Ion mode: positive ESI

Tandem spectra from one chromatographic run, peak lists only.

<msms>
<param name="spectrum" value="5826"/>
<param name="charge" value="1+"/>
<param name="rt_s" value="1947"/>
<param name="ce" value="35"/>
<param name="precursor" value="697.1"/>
<mzs>260.2 330.1 345.0 353.0</mzs>
<intensities>8.6 13.5 100.0 14.0</intensities>
</msms>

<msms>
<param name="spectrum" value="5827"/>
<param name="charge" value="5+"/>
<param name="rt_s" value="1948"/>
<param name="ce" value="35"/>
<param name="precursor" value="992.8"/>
<mzs>764.5 821.0 934.6 949.4 1048.3 1104.8 1107.4 1144.7 1274.3 1376.5</mzs>
<intensities>63.8 48.9 36.1 100.0 70.8 62.1 46.0 59.7 37.9 78.3</intensities>
</msms>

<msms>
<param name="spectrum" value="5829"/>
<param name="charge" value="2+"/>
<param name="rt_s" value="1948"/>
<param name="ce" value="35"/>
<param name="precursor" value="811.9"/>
<mzs>666.9 680.1 681.0 723.5 736.8 737.5 789.0 794.1 1165.5 1166.5</mzs>
<intensities>13.4 27.1 60.8 16.0 51.2 100.0 25.8 15.6 13.8 18.4</intensities>
</msms>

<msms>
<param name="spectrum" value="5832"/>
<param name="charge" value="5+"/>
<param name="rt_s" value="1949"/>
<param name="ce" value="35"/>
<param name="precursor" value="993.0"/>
<mzs>764.6 944.9 949.1 1048.3 1105.0 1107.2 1145.0 1188.9 1207.0 1376.4</mzs>
<intensities>27.5 51.6 100.0 48.1 78.2 36.6 44.2 42.4 34.4 45.5</intensities>
</msms>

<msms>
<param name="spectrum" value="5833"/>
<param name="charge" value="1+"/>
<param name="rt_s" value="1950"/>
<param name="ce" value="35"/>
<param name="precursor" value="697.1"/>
<mzs>260.1 330.1 345.1 353.0</mzs>
<intensities>7.9 11.7 100.0 13.3</intensities>
</msms>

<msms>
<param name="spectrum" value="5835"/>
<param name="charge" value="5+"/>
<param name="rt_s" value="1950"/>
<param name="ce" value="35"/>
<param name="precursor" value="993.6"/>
<mzs>764.7 918.4 945.2 949.4 1048.8 1105.0 1105.8 1107.8 1236.9 1274.8</mzs>
<intensities>70.6 49.4 51.6 54.3 84.8 100.0 93.8 92.3 46.6 48.2</intensities>
</msms>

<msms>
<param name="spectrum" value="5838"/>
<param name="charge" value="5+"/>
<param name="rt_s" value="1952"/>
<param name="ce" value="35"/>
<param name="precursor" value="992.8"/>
<mzs>665.8 700.6 949.0 1048.3 1104.9 1107.6 1207.1 1235.8 1274.2 1376.3</mzs>
<intensities>30.9 35.7 59.3 73.8 100.0 33.6 38.6 52.4 31.5 51.5</intensities>
</msms>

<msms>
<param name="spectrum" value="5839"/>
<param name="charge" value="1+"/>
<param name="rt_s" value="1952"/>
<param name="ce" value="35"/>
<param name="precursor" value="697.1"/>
<mzs>260.1 330.1 345.1 353.0 516.4</mzs>
<intensities>9.0 13.1 100.0 13.6 3.2</intensities>
</msms>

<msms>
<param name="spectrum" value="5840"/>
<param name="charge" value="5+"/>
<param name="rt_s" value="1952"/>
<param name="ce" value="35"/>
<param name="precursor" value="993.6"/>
<mzs>764.7 821.3 945.0 949.8 1048.4 1049.3 1104.9 1105.6 1107.3 1377.6</mzs>
<intensities>67.1 45.7 100.0 71.6 72.3 57.7 87.5 83.1 52.9 67.9</intensities>
</msms>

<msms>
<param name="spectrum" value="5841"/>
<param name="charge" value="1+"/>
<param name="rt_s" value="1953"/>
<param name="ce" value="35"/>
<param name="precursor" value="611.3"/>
<mzs>195.2 367.2 397.2 398.2 399.2 438.2 448.1 449.2 450.1 579.3</mzs>
<intensities>13.8 17.4 47.0 79.8 87.0 13.0 19.7 87.3 100.0 38.8</intensities>
</msms>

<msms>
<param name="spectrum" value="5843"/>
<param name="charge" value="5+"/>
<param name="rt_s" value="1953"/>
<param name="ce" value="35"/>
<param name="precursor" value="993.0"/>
<mzs>700.5 934.6 1048.1 1065.1 1104.8 1107.1 1187.5 1235.7 1274.1 1376.5</mzs>
<intensities>32.8 33.3 69.4 32.9 100.0 72.8 37.6 50.6 63.6 30.2</intensities>
</msms>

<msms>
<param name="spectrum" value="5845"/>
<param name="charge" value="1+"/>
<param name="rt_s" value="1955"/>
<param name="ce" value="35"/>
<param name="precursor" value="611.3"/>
<mzs>195.1 367.2 397.2 398.3 399.3 438.2 448.3 449.2 450.2 579.2</mzs>
<intensities>14.0 13.0 40.3 65.6 77.2 15.3 21.9 69.0 100.0 43.0</intensities>
</msms>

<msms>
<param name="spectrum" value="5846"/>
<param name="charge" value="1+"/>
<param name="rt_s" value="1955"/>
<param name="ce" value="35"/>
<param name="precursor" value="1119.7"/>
<mzs>351.2 562.4 573.3 733.3 820.9 876.4 887.6 988.7 1087.0 1087.7</mzs>
<intensities>33.5 29.0 22.8 45.0 42.5 54.2 29.1 100.0 45.9 96.7</intensities>
</msms>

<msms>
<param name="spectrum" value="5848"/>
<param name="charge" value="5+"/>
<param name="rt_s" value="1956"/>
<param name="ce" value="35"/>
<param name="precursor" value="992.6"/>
<mzs>764.7 949.3 1048.3 1104.8 1105.7 1107.7 1235.9 1274.3 1376.4 1377.2</mzs>
<intensities>78.1 55.8 100.0 81.9 43.8 53.1 34.4 77.8 32.1 42.9</intensities>
</msms>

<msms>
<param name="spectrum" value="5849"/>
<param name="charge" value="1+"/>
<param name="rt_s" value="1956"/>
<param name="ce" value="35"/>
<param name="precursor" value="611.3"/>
<mzs>195.1 367.2 397.2 398.2 399.2 437.2 448.3 449.2 450.2 579.4</mzs>
<intensities>13.3 10.0 30.6 52.7 74.2 9.3 27.7 65.3 100.0 36.6</intensities>
</msms>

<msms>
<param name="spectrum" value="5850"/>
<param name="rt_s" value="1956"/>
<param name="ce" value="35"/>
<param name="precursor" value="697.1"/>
<mzs>260.1 262.2 299.1 330.1 345.0 353.1 516.4</mzs>
<intensities>8.0 3.5 3.4 14.7 100.0 14.4 3.9</intensities>
</msms>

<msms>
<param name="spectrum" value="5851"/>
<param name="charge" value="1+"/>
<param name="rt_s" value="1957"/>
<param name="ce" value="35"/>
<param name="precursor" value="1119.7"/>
<mzs>411.1 510.6 711.4 742.6 939.6 1061.8 1074.1 1091.5 1101.6 1102.7</mzs>
<intensities>75.4 83.3 25.4 100.0 93.5 55.4 14.2 27.3 66.4 23.3</intensities>
</msms>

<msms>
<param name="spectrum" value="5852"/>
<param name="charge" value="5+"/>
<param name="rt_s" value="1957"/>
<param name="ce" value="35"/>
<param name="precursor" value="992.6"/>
<mzs>758.5 819.7 829.5 830.2 889.6 949.1 1016.7 1187.2 1235.4 1254.6</mzs>
<intensities>90.7 41.9 74.2 37.8 46.2 100.0 80.8 64.2 72.1 38.8</intensities>
</msms>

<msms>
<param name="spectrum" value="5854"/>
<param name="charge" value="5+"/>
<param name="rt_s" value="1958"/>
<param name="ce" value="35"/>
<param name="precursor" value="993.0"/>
<mzs>764.8 821.2 911.5 934.9 944.9 1048.3 1104.9 1107.3 1144.8 1235.8</mzs>
<intensities>47.7 60.7 38.2 52.5 49.0 100.0 63.6 60.9 36.8 41.5</intensities>
</msms>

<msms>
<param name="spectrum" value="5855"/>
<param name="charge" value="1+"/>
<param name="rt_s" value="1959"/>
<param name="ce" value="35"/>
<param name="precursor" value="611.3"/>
<mzs>195.1 367.2 397.2 398.2 399.2 438.1 448.1 449.1 450.2 579.2</mzs>
<intensities>14.2 13.0 34.0 69.6 70.1 12.0 21.9 68.4 100.0 31.5</intensities>
</msms>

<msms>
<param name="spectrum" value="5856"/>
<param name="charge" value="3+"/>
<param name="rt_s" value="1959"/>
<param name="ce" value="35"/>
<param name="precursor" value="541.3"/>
<mzs>491.3 497.7 509.6 525.8 680.0 736.5</mzs>
<intensities>11.7 3.9 8.3 3.3 5.6 100.0</intensities>
</msms>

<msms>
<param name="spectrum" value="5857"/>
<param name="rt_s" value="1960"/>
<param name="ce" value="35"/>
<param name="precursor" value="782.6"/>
<mzs>502.2 599.8 634.2 637.3 678.2 707.7 708.9 736.0 763.2 763.9</mzs>
<intensities>100.0 46.3 51.1 61.2 33.3 56.3 29.1 63.7 27.6 38.3</intensities>
</msms>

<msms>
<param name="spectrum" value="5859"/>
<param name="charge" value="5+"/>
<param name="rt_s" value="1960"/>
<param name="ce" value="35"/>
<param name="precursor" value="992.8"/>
<mzs>700.5 764.6 821.2 918.2 949.4 1048.1 1104.9 1107.3 1235.9 1273.9</mzs>
<intensities>43.0 44.6 38.6 31.3 40.1 37.4 85.2 31.0 55.8 100.0</intensities>
</msms>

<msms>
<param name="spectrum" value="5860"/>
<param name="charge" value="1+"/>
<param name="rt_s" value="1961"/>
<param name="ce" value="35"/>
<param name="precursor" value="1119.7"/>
<mzs>518.0 564.4 614.5 731.5 931.5 957.4 1005.8 1009.7 1091.6 1102.8</mzs>
<intensities>27.0 19.0 88.9 46.9 38.8 28.4 13.6 78.8 100.0 55.8</intensities>
</msms>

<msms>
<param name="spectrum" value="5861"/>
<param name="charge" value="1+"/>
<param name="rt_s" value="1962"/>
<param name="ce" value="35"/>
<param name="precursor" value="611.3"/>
<mzs>195.1 366.3 397.3 398.2 399.2 448.2 449.2 450.2 578.4 579.2</mzs>
<intensities>12.3 13.2 37.9 70.7 93.6 23.0 74.9 100.0 13.4 38.8</intensities>
</msms>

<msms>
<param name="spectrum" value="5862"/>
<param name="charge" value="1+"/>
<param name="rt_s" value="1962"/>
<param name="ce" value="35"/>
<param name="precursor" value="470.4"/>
<mzs>290.5 308.4 331.0 339.6 383.7 429.0 434.2 439.2 446.7 452.2</mzs>
<intensities>39.5 41.7 36.0 48.4 100.0 37.6 54.5 41.1 36.4 69.6</intensities>
</msms>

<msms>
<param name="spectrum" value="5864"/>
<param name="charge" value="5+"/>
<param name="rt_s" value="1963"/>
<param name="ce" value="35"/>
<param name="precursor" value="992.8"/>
<mzs>764.5 821.1 944.8 949.4 1048.3 1104.8 1105.6 1107.7 1144.9 1376.8</mzs>
<intensities>43.4 44.8 46.2 33.6 83.8 100.0 36.1 52.9 40.3 51.8</intensities>
</msms>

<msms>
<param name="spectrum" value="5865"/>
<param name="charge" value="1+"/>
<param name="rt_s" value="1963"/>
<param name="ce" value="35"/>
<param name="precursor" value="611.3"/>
<mzs>195.2 397.2 398.2 399.2 437.2 438.2 448.2 449.2 450.2 579.3</mzs>
<intensities>13.9 39.3 75.4 74.5 10.5 12.6 21.6 70.8 100.0 38.5</intensities>
</msms>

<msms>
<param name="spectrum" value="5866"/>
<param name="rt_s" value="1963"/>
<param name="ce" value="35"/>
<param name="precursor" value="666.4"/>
<mzs>331.6 345.1 407.3 490.5 555.2 568.3 620.3 647.9 648.6 649.2</mzs>
<intensities>38.1 78.2 30.6 32.9 29.4 84.9 42.5 100.0 54.9 36.2</intensities>
</msms>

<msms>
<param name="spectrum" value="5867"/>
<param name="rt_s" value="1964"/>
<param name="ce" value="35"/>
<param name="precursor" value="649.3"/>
<mzs>233.3 437.3 442.1 487.2 557.6 560.2 594.8 603.1 621.1 631.5</mzs>
<intensities>49.4 80.7 88.6 74.7 92.2 100.0 65.8 42.0 81.1 87.1</intensities>
</msms>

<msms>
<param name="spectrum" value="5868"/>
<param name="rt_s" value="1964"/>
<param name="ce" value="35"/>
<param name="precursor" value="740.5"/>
<mzs>599.3</mzs>
<intensities>100.0</intensities>
</msms>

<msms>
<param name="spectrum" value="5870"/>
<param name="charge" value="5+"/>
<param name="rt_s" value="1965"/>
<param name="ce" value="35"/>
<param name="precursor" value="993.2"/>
<mzs>700.5 918.1 944.9 949.8 1048.5 1104.9 1105.7 1107.3 1274.0 1377.2</mzs>
<intensities>46.9 53.5 60.2 40.2 75.8 100.0 49.8 58.5 42.0 46.3</intensities>
</msms>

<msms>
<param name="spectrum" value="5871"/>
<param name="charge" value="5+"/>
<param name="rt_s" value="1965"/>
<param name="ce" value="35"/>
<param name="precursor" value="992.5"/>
<mzs>755.9 764.5 830.3 911.4 917.6 948.9 1104.6 1107.0 1210.7 1361.6</mzs>
<intensities>72.2 73.9 44.2 38.2 76.3 45.7 100.0 37.1 69.4 51.6</intensities>
</msms>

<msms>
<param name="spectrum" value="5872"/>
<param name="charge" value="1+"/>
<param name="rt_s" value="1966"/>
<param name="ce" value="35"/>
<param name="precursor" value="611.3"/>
<mzs>195.1 366.3 367.2 397.3 398.3 399.2 448.2 449.2 450.2 579.3</mzs>
<intensities>15.5 10.8 12.0 35.7 63.3 74.8 23.8 60.0 100.0 41.4</intensities>
</msms>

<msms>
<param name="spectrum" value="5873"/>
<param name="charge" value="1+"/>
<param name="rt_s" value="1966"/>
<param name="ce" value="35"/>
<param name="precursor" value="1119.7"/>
<mzs>631.3 778.6 809.5 830.5 841.2 879.4 1083.9 1102.7</mzs>
<intensities>21.7 24.2 38.0 32.3 17.5 100.0 26.4 23.1</intensities>
</msms>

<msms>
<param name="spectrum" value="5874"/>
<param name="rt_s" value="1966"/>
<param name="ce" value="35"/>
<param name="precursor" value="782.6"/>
<mzs>442.4 502.5 555.9 583.4 707.9 713.0 736.3 742.1 750.5 764.2</mzs>
<intensities>36.7 71.0 31.2 47.3 100.0 33.0 97.1 33.3 31.1 44.8</intensities>
</msms>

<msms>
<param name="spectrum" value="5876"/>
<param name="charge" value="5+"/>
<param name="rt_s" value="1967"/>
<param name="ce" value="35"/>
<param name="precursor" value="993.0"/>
<mzs>764.4 765.1 949.2 1048.2 1064.8 1104.7 1106.9 1114.4 1274.0 1376.6</mzs>
<intensities>36.5 26.5 52.4 100.0 42.9 48.9 30.9 33.2 53.8 40.6</intensities>
</msms>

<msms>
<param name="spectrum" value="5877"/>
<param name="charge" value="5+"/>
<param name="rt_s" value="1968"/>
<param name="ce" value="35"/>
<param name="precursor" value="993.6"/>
<mzs>700.6 764.7 945.0 949.3 1048.4 1104.9 1105.7 1107.8 1274.9 1377.5</mzs>
<intensities>54.5 69.4 57.7 51.0 76.6 92.7 100.0 95.3 49.0 70.2</intensities>
</msms>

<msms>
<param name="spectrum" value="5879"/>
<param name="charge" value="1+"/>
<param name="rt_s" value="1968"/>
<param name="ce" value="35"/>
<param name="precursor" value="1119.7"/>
<mzs>632.5 762.3 796.4 925.6 957.3 1092.7 1102.4</mzs>
<intensities>70.1 43.7 67.4 49.0 100.0 43.6 30.0</intensities>
</msms>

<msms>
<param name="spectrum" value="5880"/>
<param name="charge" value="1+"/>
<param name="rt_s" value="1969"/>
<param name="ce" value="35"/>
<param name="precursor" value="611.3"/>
<mzs>195.0 366.3 397.2 398.3 399.3 438.2 448.3 449.3 450.2 579.4</mzs>
<intensities>14.1 11.5 35.3 71.6 88.0 11.6 28.8 76.9 100.0 34.6</intensities>
</msms>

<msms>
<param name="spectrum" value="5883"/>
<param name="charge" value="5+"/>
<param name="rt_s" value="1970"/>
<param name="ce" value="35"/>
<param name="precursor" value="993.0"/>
<mzs>764.7 944.6 949.2 1048.2 1064.9 1104.8 1105.7 1236.0 1274.1 1376.6</mzs>
<intensities>48.4 48.0 51.0 100.0 45.2 71.3 51.4 35.5 42.4 51.9</intensities>
</msms>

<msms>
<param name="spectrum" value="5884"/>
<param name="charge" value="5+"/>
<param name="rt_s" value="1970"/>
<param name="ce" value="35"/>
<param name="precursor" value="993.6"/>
<mzs>764.7 949.3 1048.4 1049.2 1104.9 1105.7 1107.0 1107.8 1145.4 1377.4</mzs>
<intensities>54.6 44.5 55.5 55.3 100.0 83.8 44.0 78.1 44.8 60.2</intensities>
</msms>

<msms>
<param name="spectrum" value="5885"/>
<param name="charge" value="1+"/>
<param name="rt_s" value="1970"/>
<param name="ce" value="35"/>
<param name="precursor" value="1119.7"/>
<mzs>612.4 638.4 758.6 858.5 957.3 973.9 1056.0</mzs>
<intensities>23.8 11.9 24.6 100.0 72.9 26.0 54.0</intensities>
</msms>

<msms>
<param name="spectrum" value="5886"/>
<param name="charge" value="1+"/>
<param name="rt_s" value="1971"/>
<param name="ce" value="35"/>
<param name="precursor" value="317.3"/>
<mzs>263.4 264.4 280.3 281.3 298.3 299.3</mzs>
<intensities>7.3 4.6 27.2 62.6 31.7 100.0</intensities>
</msms>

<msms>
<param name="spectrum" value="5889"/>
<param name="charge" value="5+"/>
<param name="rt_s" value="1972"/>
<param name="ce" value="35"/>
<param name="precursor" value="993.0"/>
<mzs>764.6 944.4 949.2 1048.0 1048.8 1104.5 1107.5 1114.4 1273.6 1376.1</mzs>
<intensities>71.3 100.0 76.5 70.5 58.8 69.2 79.0 52.1 58.6 73.6</intensities>
</msms>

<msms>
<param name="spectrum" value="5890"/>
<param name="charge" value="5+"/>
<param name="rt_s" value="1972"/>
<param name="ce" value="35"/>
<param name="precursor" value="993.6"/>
<mzs>764.7 945.1 949.4 1048.4 1065.2 1104.9 1105.8 1108.0 1274.3 1377.2</mzs>
<intensities>61.6 58.2 54.9 82.9 56.4 100.0 91.7 83.5 61.6 54.6</intensities>
</msms>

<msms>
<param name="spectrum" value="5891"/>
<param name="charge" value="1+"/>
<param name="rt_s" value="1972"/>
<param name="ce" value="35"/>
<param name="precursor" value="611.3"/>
<mzs>195.1 397.2 398.3 399.2 438.2 448.3 449.2 450.3 578.4 579.3</mzs>
<intensities>12.4 40.6 78.8 75.4 12.3 27.2 77.8 100.0 12.4 44.1</intensities>
</msms>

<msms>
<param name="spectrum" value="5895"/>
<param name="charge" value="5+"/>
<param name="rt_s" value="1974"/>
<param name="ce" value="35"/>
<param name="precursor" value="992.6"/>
<mzs>699.1 756.0 764.3 821.1 944.9 949.7 1048.8 1104.9 1107.2 1377.0</mzs>
<intensities>52.4 51.1 52.6 55.3 41.1 40.5 63.5 100.0 73.5 55.6</intensities>
</msms>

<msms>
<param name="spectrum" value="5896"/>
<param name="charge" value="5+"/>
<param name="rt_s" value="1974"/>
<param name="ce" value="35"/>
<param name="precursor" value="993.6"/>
<mzs>700.7 765.1 944.8 949.7 1048.9 1065.3 1105.3 1107.7 1274.8 1377.4</mzs>
<intensities>37.5 43.7 38.2 43.3 57.8 35.9 100.0 83.0 43.4 38.3</intensities>
</msms>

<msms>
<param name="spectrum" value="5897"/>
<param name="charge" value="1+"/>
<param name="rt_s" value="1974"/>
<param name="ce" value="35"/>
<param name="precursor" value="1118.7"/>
<mzs>487.4 614.3 707.5 809.5 913.7 939.3 956.0 957.5 1101.7</mzs>
<intensities>100.0 29.6 60.1 38.1 20.3 33.8 57.9 54.5 62.6</intensities>
</msms>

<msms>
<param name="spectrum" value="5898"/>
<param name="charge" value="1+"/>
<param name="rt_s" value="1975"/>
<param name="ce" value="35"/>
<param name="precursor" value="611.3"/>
<mzs>366.3 370.2 397.2 398.2 399.2 438.2 448.2 449.2 450.2 579.3</mzs>
<intensities>11.6 11.2 39.4 73.2 90.6 12.1 19.4 80.8 100.0 39.8</intensities>
</msms>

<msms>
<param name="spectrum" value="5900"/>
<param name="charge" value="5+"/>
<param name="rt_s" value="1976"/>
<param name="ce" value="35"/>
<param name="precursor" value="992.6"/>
<mzs>700.5 944.8 949.1 1048.0 1048.6 1104.8 1107.0 1182.5 1236.2 1376.5</mzs>
<intensities>50.0 70.9 71.6 41.1 51.6 100.0 48.3 40.8 37.5 51.8</intensities>
</msms>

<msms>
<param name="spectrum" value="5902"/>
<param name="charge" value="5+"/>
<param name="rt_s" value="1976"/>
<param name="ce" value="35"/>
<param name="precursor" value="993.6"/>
<mzs>700.6 765.1 945.1 949.3 1048.4 1049.2 1104.9 1105.7 1107.9 1377.4</mzs>
<intensities>49.3 46.9 47.6 41.6 62.9 46.0 100.0 80.1 60.2 65.3</intensities>
</msms>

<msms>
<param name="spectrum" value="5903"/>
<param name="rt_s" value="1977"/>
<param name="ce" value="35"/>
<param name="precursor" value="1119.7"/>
<mzs>339.2 492.6 706.7 795.5 919.0 955.9 957.3 972.3 1101.5</mzs>
<intensities>12.5 14.2 79.8 48.1 13.2 9.8 100.0 95.6 41.2</intensities>
</msms>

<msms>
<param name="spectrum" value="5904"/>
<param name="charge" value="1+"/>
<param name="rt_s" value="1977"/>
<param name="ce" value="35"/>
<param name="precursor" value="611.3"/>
<mzs>195.2 397.2 398.2 399.3 437.2 438.2 448.3 449.2 450.1 579.3</mzs>
<intensities>15.3 34.9 76.1 87.3 12.0 11.6 27.2 73.7 100.0 39.1</intensities>
</msms>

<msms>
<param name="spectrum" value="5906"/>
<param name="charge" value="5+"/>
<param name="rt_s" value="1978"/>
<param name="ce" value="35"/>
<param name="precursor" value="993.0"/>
<mzs>736.5 764.6 830.6 911.9 917.9 1064.9 1104.8 1107.5 1189.0 1273.6</mzs>
<intensities>20.3 41.4 21.4 21.4 20.1 36.3 100.0 45.8 24.8 46.4</intensities>
</msms>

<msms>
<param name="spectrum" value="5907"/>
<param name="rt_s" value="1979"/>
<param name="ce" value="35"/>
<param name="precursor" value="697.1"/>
<mzs>260.1 330.0 345.1 353.0 516.5</mzs>
<intensities>8.9 16.8 100.0 9.8 3.6</intensities>
</msms>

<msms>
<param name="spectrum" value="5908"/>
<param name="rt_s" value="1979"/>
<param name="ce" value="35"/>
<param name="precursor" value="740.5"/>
<mzs>599.3</mzs>
<intensities>100.0</intensities>
</msms>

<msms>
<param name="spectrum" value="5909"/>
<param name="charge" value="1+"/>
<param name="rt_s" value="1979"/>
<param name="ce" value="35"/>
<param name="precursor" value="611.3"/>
<mzs>195.1 367.2 397.2 398.3 399.2 438.2 448.3 449.3 450.2 579.3</mzs>
<intensities>11.8 11.8 38.0 82.7 98.2 12.2 24.0 82.8 100.0 43.6</intensities>
</msms>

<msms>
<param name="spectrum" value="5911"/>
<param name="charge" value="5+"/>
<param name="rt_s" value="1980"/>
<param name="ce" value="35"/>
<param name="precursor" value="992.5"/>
<mzs>700.6 821.2 944.9 949.3 1048.3 1104.9 1107.4 1236.0 1274.1 1376.6</mzs>
<intensities>48.3 35.7 36.3 45.1 73.8 100.0 62.8 42.6 60.6 54.4</intensities>
</msms>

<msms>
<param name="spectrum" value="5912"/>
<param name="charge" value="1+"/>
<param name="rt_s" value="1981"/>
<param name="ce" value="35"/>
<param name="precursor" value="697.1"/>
<mzs>260.1 330.1 345.1 353.2</mzs>
<intensities>6.7 15.5 100.0 8.3</intensities>
</msms>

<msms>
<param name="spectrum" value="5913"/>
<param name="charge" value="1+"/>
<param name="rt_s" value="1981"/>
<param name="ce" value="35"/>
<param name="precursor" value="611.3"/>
<mzs>195.1 366.2 397.2 398.2 399.3 437.2 448.1 449.2 450.2 579.2</mzs>
<intensities>13.5 11.5 39.8 74.9 86.2 12.9 26.1 88.9 100.0 45.7</intensities>
</msms>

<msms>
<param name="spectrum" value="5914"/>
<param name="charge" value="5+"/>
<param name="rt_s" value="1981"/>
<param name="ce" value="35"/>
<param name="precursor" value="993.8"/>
<mzs>764.7 945.1 949.8 1048.5 1049.4 1104.9 1105.6 1107.6 1376.9 1377.8</mzs>
<intensities>74.5 64.5 76.2 75.2 51.0 100.0 91.9 57.0 52.2 69.6</intensities>
</msms>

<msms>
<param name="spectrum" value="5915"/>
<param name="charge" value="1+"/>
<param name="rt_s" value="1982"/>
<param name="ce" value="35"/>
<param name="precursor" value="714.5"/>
<mzs>361.3 362.3 417.2 472.0 507.3 572.4 573.5 596.9 672.0 696.8</mzs>
<intensities>34.0 77.6 22.0 20.3 45.5 25.7 62.5 81.7 57.8 100.0</intensities>
</msms>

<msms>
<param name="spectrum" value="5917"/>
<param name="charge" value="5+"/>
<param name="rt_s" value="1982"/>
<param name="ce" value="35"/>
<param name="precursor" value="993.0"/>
<mzs>699.5 700.4 764.5 1104.7 1145.1 1188.8 1235.6 1273.6 1274.3 1376.8</mzs>
<intensities>30.5 46.6 86.8 77.3 93.8 38.1 35.8 33.1 51.7 100.0</intensities>
</msms>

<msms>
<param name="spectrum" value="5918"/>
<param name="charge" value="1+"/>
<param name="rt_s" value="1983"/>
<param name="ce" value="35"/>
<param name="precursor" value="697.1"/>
<mzs>260.1 330.1 345.1 353.1 516.4</mzs>
<intensities>8.4 17.4 100.0 9.4 4.0</intensities>
</msms>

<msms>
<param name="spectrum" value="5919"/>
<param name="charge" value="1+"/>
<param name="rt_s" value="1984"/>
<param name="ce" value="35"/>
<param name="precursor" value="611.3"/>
<mzs>195.1 366.2 397.2 398.2 399.3 438.2 448.2 449.2 450.2 579.2</mzs>
<intensities>14.1 14.7 46.8 73.0 72.6 14.3 22.1 69.6 100.0 49.5</intensities>
</msms>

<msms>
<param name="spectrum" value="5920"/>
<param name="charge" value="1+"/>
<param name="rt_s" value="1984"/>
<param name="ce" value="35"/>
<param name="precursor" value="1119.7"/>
<mzs>775.4 820.9 830.0 837.5 882.3 957.1 990.8 1038.4 1101.5</mzs>
<intensities>100.0 16.6 64.9 45.0 22.2 26.5 39.0 28.3 17.5</intensities>
</msms>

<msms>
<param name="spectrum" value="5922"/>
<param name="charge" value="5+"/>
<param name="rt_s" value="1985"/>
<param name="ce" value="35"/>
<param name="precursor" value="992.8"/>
<mzs>764.6 918.3 944.7 949.5 1048.8 1105.2 1107.3 1235.8 1274.0 1376.5</mzs>
<intensities>45.6 35.2 35.2 29.2 48.5 100.0 47.6 32.7 35.2 30.8</intensities>
</msms>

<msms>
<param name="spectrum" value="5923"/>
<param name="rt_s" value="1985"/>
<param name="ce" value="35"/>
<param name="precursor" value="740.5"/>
<mzs>599.4</mzs>
<intensities>100.0</intensities>
</msms>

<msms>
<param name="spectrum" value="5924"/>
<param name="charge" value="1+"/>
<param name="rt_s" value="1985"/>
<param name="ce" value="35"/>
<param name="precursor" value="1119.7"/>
<mzs>810.5 828.4 861.1 939.2 972.3 993.6 1101.7</mzs>
<intensities>31.4 37.0 22.2 100.0 15.7 17.0 21.7</intensities>
</msms>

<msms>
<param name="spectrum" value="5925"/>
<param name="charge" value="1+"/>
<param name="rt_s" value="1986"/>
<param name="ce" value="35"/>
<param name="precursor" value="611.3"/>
<mzs>195.1 367.2 397.2 398.2 399.3 438.2 448.2 449.2 450.3 579.3</mzs>
<intensities>15.3 11.9 33.1 79.0 90.4 12.2 27.8 82.9 100.0 47.9</intensities>
</msms>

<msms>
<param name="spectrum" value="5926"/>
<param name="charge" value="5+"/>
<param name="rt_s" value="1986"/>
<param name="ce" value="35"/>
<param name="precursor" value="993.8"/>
<mzs>764.8 949.3 1048.8 1065.7 1104.9 1105.8 1107.8 1236.8 1274.4 1377.8</mzs>
<intensities>64.0 42.1 83.9 42.7 85.9 100.0 74.9 47.4 41.9 41.9</intensities>
</msms>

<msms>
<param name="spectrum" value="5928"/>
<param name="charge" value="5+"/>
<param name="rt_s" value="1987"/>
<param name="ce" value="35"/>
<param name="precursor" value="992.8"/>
<mzs>944.9 949.1 1048.5 1064.7 1104.9 1107.2 1107.9 1145.0 1376.6 1377.2</mzs>
<intensities>49.3 31.5 45.5 31.3 100.0 39.5 31.7 49.0 32.5 27.4</intensities>
</msms>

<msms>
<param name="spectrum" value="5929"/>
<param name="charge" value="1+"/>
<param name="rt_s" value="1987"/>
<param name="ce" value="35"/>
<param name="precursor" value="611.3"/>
<mzs>195.0 366.2 397.2 398.2 399.3 437.3 448.1 449.2 450.2 579.3</mzs>
<intensities>20.8 11.8 34.8 70.8 79.5 14.3 20.6 70.6 100.0 40.1</intensities>
</msms>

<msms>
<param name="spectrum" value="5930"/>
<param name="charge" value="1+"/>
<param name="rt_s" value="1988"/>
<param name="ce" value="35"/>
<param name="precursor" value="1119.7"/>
<mzs>810.2 812.4 829.4 902.2 920.4 957.5 972.6 990.3 1101.4 1102.6</mzs>
<intensities>71.9 18.1 14.9 16.6 15.0 60.0 40.7 100.0 14.7 60.3</intensities>
</msms>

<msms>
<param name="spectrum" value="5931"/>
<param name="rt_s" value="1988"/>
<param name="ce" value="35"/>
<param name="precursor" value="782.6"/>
<mzs>346.5 502.5 520.3 560.2 597.3 599.4 610.2 641.6 699.3 736.3</mzs>
<intensities>71.1 36.9 42.6 56.7 52.4 100.0 53.5 56.6 55.2 88.9</intensities>
</msms>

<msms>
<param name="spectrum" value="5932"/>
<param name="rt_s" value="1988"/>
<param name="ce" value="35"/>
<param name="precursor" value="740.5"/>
<mzs>599.3</mzs>
<intensities>100.0</intensities>
</msms>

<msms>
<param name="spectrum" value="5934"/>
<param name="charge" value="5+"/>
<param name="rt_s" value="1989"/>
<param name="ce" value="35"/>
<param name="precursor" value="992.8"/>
<mzs>821.3 934.5 944.7 949.4 1048.6 1104.6 1105.4 1107.2 1187.8 1376.4</mzs>
<intensities>28.0 34.5 95.4 64.1 24.0 100.0 34.5 57.8 51.9 36.6</intensities>
</msms>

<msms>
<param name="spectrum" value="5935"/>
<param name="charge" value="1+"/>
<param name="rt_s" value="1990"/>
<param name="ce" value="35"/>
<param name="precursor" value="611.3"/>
<mzs>366.3 397.2 398.2 399.3 437.2 438.1 448.2 449.2 450.2 579.2</mzs>
<intensities>15.8 51.4 60.5 95.1 13.4 13.9 19.5 72.2 100.0 56.9</intensities>
</msms>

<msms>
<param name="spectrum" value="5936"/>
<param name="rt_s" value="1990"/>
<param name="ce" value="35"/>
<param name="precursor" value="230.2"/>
<mzs>212.3</mzs>
<intensities>100.0</intensities>
</msms>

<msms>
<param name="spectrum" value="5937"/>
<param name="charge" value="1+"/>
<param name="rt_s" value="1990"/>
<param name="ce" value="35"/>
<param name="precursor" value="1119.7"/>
<mzs>583.5 599.2 648.4 678.6 697.2 810.1 870.4 921.4 957.4 1035.0</mzs>
<intensities>97.9 61.3 25.0 32.4 46.2 61.3 82.5 100.0 83.5 42.8</intensities>
</msms>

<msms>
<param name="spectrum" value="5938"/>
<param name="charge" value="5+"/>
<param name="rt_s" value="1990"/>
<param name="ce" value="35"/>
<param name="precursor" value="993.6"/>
<mzs>764.7 821.3 944.9 949.8 1048.5 1104.9 1105.8 1107.8 1274.4 1377.3</mzs>
<intensities>58.7 60.2 46.4 48.0 57.4 100.0 63.8 82.2 67.5 55.2</intensities>
</msms>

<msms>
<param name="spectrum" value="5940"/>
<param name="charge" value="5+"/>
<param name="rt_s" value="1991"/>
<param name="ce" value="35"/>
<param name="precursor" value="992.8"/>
<mzs>700.6 765.0 821.2 911.8 949.3 1048.3 1104.9 1107.5 1207.4 1273.9</mzs>
<intensities>40.6 42.2 57.8 51.2 43.2 60.2 100.0 69.2 32.4 48.1</intensities>
</msms>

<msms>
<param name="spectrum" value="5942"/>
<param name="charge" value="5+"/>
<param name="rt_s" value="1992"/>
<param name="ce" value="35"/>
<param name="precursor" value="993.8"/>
<mzs>764.7 821.2 945.0 949.8 1048.7 1104.9 1105.9 1107.6 1274.9 1376.9</mzs>
<intensities>60.1 59.9 70.3 51.3 82.4 99.8 100.0 56.2 60.9 53.9</intensities>
</msms>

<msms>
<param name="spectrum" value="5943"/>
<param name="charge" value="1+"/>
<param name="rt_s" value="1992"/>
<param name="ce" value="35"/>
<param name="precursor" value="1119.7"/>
<mzs>364.3 659.5 767.3 791.7 795.6 939.3 957.5 1046.7</mzs>
<intensities>70.5 100.0 57.6 61.1 63.4 74.0 65.1 15.9</intensities>
</msms>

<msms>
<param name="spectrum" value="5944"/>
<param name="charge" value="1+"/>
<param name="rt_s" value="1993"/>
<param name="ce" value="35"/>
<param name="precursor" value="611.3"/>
<mzs>195.3 367.2 397.2 398.2 399.3 438.2 448.3 449.2 450.2 579.2</mzs>
<intensities>14.1 12.0 32.9 58.0 82.9 12.0 30.9 68.8 100.0 44.1</intensities>
</msms>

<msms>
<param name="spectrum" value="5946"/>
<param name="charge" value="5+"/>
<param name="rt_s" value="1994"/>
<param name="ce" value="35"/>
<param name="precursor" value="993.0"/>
<mzs>820.9 944.8 1048.4 1064.7 1104.5 1105.2 1106.9 1236.1 1274.0 1376.8</mzs>
<intensities>45.2 39.4 100.0 37.6 45.3 54.8 35.6 35.6 69.7 54.1</intensities>
</msms>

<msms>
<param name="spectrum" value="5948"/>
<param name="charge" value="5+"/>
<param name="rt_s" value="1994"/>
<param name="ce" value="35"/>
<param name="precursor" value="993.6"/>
<mzs>700.6 764.7 821.4 945.2 1048.3 1104.9 1105.6 1107.7 1274.9 1377.4</mzs>
<intensities>60.4 60.8 67.6 66.1 81.5 100.0 85.7 86.0 57.8 52.4</intensities>
</msms>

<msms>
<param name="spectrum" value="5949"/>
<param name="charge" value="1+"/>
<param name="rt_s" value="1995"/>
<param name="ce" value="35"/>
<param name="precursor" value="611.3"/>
<mzs>195.1 397.3 398.2 399.2 438.1 448.2 449.2 450.3 578.8 579.4</mzs>
<intensities>20.5 48.0 68.0 95.5 17.1 22.4 92.0 100.0 20.5 40.7</intensities>
</msms>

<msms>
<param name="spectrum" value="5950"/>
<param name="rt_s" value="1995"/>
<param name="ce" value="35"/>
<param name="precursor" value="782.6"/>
<mzs>443.5 452.2 502.5 505.5 520.4 632.4 736.2 745.4 763.6 764.4</mzs>
<intensities>18.7 19.5 28.8 36.3 100.0 43.5 23.4 42.8 59.3 21.2</intensities>
</msms>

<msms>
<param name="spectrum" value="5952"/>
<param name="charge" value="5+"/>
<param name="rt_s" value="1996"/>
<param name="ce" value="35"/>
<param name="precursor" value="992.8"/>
<mzs>700.4 755.8 1048.8 1064.5 1104.8 1105.5 1145.0 1187.7 1236.0 1274.0</mzs>
<intensities>67.9 72.5 100.0 74.2 95.9 57.1 70.0 86.4 92.4 62.3</intensities>
</msms>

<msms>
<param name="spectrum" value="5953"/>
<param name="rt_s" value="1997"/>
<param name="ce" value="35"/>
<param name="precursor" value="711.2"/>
<mzs>260.2 344.1 353.1 359.1</mzs>
<intensities>3.5 11.6 10.2 100.0</intensities>
</msms>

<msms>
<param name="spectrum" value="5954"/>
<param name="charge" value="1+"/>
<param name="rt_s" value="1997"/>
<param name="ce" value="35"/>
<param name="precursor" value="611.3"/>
<mzs>195.1 367.2 397.2 398.2 399.3 438.1 448.2 449.2 450.2 579.2</mzs>
<intensities>16.8 12.1 48.2 73.6 99.9 15.1 24.8 82.4 100.0 44.2</intensities>
</msms>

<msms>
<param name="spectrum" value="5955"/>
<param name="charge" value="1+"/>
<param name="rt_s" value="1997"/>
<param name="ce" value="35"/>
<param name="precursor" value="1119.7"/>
<mzs>377.4 592.1 772.4 828.7 939.1 957.0 990.6 1059.2 1066.5 1083.2</mzs>
<intensities>54.9 12.1 38.3 73.6 100.0 52.6 25.1 11.8 10.3 40.7</intensities>
</msms>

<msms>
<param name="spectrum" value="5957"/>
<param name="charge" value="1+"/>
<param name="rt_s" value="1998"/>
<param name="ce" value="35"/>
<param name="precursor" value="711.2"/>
<mzs>260.1 344.1 353.1 359.1</mzs>
<intensities>4.5 13.0 8.3 100.0</intensities>
</msms>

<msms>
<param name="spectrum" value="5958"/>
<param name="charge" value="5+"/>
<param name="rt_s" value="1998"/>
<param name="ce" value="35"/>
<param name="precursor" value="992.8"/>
<mzs>755.8 764.7 934.7 1048.5 1104.5 1105.2 1145.0 1235.9 1274.1 1376.3</mzs>
<intensities>52.8 62.1 72.3 100.0 64.5 87.5 60.4 56.7 77.6 57.4</intensities>
</msms>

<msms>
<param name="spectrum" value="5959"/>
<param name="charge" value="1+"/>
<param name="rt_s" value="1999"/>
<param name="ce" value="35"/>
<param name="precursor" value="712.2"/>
<mzs>260.1 261.1 344.1 345.1 353.0 354.2 359.1 360.1</mzs>
<intensities>4.3 3.8 12.4 10.1 8.8 7.3 82.5 100.0</intensities>
</msms>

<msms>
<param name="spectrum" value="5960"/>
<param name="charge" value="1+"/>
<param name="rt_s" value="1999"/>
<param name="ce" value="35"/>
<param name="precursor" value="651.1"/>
<mzs>314.1 329.1</mzs>
<intensities>11.7 100.0</intensities>
</msms>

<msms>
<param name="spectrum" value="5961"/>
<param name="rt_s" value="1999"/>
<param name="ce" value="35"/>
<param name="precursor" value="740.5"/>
<mzs>599.4</mzs>
<intensities>100.0</intensities>
</msms>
